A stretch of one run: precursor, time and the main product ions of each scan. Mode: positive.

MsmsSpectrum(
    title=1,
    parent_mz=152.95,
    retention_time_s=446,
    x=np.array([152.95, 146.03, 128.02, 116.93, 110.01, 96.10]),
    intensity=np.array([53, 34, 100, 30, 60, 36])
)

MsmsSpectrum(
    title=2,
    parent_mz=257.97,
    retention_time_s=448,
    x=np.array([258.36, 258.31, 258.11, 257.95, 256.30, 254.94, 254.34, 252.96, 245.14, 243.10, 234.94, 232.93, 228.45, 217.52, 216.94, 214.92, 212.92, 210.92, 209.05, 203.45, 200.94, 199.64, 198.92, 194.95, 194.91, 188.98, 180.92, 180.14, 176.65, 175.11, 167.91, 165.39, 163.15, 158.93, 137.93, 100.66]),
    intensity=np.array([17, 40, 68, 41, 41, 19, 15, 31, 52, 63, 54, 35, 59, 23, 56, 48, 43, 31, 51, 68, 70, 57, 42, 37, 100, 53, 54, 38, 54, 38, 42, 40, 60, 67, 7, 7])
)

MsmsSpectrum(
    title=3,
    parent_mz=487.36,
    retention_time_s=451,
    x=np.array([487.36, 483.88, 473.54, 466.86, 459.47, 450.82, 447.87, 446.87, 443.13, 441.48, 432.85, 430.85, 429.85, 428.85, 427.84, 424.85, 420.18, 416.33, 411.85, 402.87, 401.17, 396.84, 391.87, 387.84, 383.16, 376.80, 374.82, 368.89, 365.18, 352.29, 350.88, 330.50, 285.87, 284.87, 283.11, 250.78]),
    intensity=np.array([100, 33, 30, 29, 43, 29, 31, 56, 33, 31, 35, 39, 30, 95, 35, 40, 37, 30, 44, 36, 30, 27, 32, 35, 28, 36, 29, 42, 35, 33, 32, 33, 33, 33, 37, 36])
)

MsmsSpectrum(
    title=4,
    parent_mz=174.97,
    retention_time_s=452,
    x=np.array([175.03, 174.97, 173.08, 172.96, 164.48, 163.98, 163.96, 160.35, 159.12, 158.00, 156.97, 152.95, 150.01, 148.93, 146.03, 144.99, 143.99, 142.01, 139.00, 138.96, 136.98, 136.95, 134.99, 134.94, 133.98, 132.45, 132.00, 130.02, 128.00, 126.01, 125.99, 124.98, 117.00, 112.25, 106.99, 103.92]),
    intensity=np.array([35, 67, 40, 77, 43, 59, 36, 36, 49, 74, 50, 38, 44, 57, 51, 39, 34, 49, 60, 100, 45, 57, 35, 37, 82, 49, 49, 47, 41, 43, 44, 63, 60, 44, 43, 40])
)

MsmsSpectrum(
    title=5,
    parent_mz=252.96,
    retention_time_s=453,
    x=np.array([253.17, 252.96, 252.92, 250.94, 248.94, 246.96, 240.43, 239.93, 236.93, 235.95, 234.94, 232.93, 232.43, 231.13, 230.93, 226.95, 223.03, 216.94, 214.92, 213.92, 199.93, 199.02, 198.93, 197.94, 191.94, 183.91, 181.91, 180.12, 176.92, 175.95, 167.92, 164.93, 158.93, 152.95, 144.00, 140.92]),
    intensity=np.array([24, 61, 35, 32, 27, 31, 36, 29, 100, 35, 32, 50, 30, 33, 63, 37, 34, 46, 47, 33, 29, 32, 64, 30, 41, 29, 31, 23, 28, 42, 36, 35, 32, 29, 24, 27])
)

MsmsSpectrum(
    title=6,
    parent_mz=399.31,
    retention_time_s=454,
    x=np.array([399.31, 399.21, 397.20, 386.71, 385.52, 384.91, 382.91, 379.90, 378.90, 378.36, 377.04, 376.39, 371.38, 370.38, 365.87, 357.86, 356.83, 356.53, 355.88, 354.87, 350.20, 341.33, 340.87, 339.87, 334.35, 323.35, 316.35, 314.87, 313.88, 309.86, 294.45, 291.11, 290.90, 284.39, 282.90, 245.05]),
    intensity=np.array([100, 25, 26, 21, 27, 18, 34, 28, 21, 45, 22, 36, 29, 18, 30, 27, 29, 27, 29, 38, 38, 24, 34, 25, 31, 33, 23, 16, 20, 18, 28, 18, 33, 27, 23, 21])
)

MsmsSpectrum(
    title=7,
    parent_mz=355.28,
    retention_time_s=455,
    x=np.array([355.28, 355.18, 341.38, 337.15, 333.89, 332.30, 331.90, 331.30, 326.95, 322.21, 321.56, 320.86, 318.14, 310.90, 308.90, 307.36, 305.88, 304.87, 303.83, 299.91, 297.90, 295.22, 290.90, 287.93, 272.88, 242.90, 240.92, 230.93, 220.93, 219.97, 212.92, 194.92, 192.69, 172.24, 168.72, 107.57]),
    intensity=np.array([100, 19, 27, 16, 17, 17, 17, 14, 17, 14, 25, 32, 23, 15, 14, 16, 20, 19, 25, 19, 40, 19, 17, 16, 24, 18, 21, 16, 18, 16, 21, 27, 20, 21, 18, 15])
)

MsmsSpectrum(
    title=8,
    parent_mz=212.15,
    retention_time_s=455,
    x=np.array([212.31, 210.18, 209.95, 203.95, 201.93, 200.95, 197.01, 196.91, 194.91, 193.95, 192.16, 186.98, 185.44, 183.10, 180.98, 180.96, 177.18, 176.96, 176.44, 175.95, 173.92, 171.14, 170.73, 169.07, 168.95, 166.49, 157.94, 156.98, 153.13, 146.04, 141.97, 140.98, 137.13, 134.49, 125.99, 113.94]),
    intensity=np.array([15, 36, 66, 54, 28, 47, 17, 39, 40, 31, 52, 44, 38, 31, 15, 38, 16, 37, 50, 53, 36, 55, 38, 32, 21, 11, 34, 39, 38, 33, 42, 56, 31, 66, 100, 50])
)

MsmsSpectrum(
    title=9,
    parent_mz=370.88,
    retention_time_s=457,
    x=np.array([371.16, 369.21, 368.42, 360.08, 357.87, 354.89, 346.31, 342.86, 341.40, 339.05, 337.92, 336.87, 330.38, 329.90, 327.87, 322.89, 311.88, 308.27, 306.84, 304.92, 303.83, 299.20, 295.90, 293.92, 291.90, 291.14, 278.99, 275.12, 257.10, 256.60, 237.88, 227.09, 212.09, 207.02, 139.51, 135.11]),
    intensity=np.array([60, 38, 69, 38, 36, 48, 64, 45, 48, 36, 48, 35, 47, 29, 26, 48, 53, 35, 46, 52, 38, 39, 36, 37, 43, 30, 40, 100, 31, 29, 51, 30, 34, 36, 49, 28])
)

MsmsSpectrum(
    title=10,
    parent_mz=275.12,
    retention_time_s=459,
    x=np.array([275.16, 275.11, 268.92, 264.09, 264.02, 261.93, 260.91, 257.97, 256.26, 254.95, 252.96, 252.93, 252.41, 248.60, 245.07, 243.28, 238.06, 236.94, 234.95, 227.12, 218.90, 216.95, 214.92, 212.61, 209.92, 209.10, 200.09, 199.92, 194.91, 185.13, 184.94, 181.95, 180.95, 177.09, 151.85, 140.96]),
    intensity=np.array([32, 31, 30, 37, 27, 30, 36, 57, 32, 29, 54, 31, 28, 37, 27, 34, 27, 28, 100, 26, 31, 55, 47, 30, 27, 28, 31, 28, 29, 33, 27, 26, 33, 39, 40, 28])
)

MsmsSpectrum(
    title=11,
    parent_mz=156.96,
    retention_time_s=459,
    x=np.array([156.97, 145.49, 142.99, 141.01, 138.95, 135.98, 135.96, 133.98, 133.53, 125.00, 116.96, 115.97, 113.49, 107.03, 106.99, 98.46]),
    intensity=np.array([47, 51, 60, 27, 33, 40, 38, 50, 19, 37, 45, 42, 50, 44, 100, 51])
)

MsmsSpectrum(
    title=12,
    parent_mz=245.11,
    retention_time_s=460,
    x=np.array([245.12, 240.59, 240.09, 232.93, 231.93, 230.93, 224.96, 223.08, 222.43, 221.92, 221.15, 220.98, 220.95, 219.92, 219.87, 215.64, 210.94, 203.15, 202.89, 200.94, 194.64, 194.14, 192.43, 189.04, 187.09, 185.91, 185.63, 184.94, 183.45, 182.21, 181.93, 167.05, 149.06, 143.99, 128.96, 123.12]),
    intensity=np.array([36, 54, 39, 38, 35, 100, 42, 54, 45, 38, 45, 33, 34, 45, 42, 49, 42, 55, 47, 46, 48, 57, 55, 51, 43, 40, 42, 43, 58, 35, 35, 42, 32, 37, 51, 58])
)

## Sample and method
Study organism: Montastraea annularis
Acquired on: maXis
Sample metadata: method: maXis
Title: M annularis microbial community isolates
Keywords: proteomics
